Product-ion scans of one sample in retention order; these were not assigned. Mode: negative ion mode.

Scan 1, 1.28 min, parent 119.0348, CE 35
mz,intensity
59.0135,100

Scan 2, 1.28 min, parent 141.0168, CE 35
mz,intensity
59.0135,100
78.9184,2

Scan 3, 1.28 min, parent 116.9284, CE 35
mz,intensity
59.0134,22
99.9254,100
104.5809,9
113.7473,9
116.9280,61

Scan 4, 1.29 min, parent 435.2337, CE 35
mz,intensity
59.0135,9
61.9880,6
78.9587,17
152.9953,56
253.2169,36
254.2204,4
255.2323,7
374.2445,36
375.2476,100
376.2503,4

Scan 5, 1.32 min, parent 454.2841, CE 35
mz,intensity
78.9587,12
140.0115,5
196.0376,11
197.0413,6
198.0420,4
214.0483,3
255.2326,70
256.2359,100
257.2388,89
454.2833,43

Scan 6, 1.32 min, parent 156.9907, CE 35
mz,intensity
59.0135,100

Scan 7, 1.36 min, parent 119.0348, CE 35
mz,intensity
59.0135,100

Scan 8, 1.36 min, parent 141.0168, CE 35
mz,intensity
59.0135,100
78.9184,7

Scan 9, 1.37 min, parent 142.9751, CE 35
mz,intensity
59.0135,100
80.9165,12

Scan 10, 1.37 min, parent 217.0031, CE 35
mz,intensity
59.0135,100
68.0343,3
174.9920,25
217.0031,6

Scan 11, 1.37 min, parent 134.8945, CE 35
mz,intensity
99.9254,47
107.0499,9
134.8942,100

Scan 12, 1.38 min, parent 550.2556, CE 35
mz,intensity
74.8847,5
149.9778,7
149.9850,8
195.2148,5
196.0379,9
253.2171,12
255.2326,100
452.2766,48
455.5032,5
517.7048,5

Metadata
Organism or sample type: Vibrio cholerae
Instrument: Thermo Fusion Orbitrap
Study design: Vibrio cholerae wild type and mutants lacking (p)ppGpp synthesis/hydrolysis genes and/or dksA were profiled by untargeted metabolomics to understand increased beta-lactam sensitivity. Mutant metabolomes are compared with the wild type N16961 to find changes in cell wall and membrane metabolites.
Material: bacterial cells
Strain: N16961 background
Method: hilic neg
This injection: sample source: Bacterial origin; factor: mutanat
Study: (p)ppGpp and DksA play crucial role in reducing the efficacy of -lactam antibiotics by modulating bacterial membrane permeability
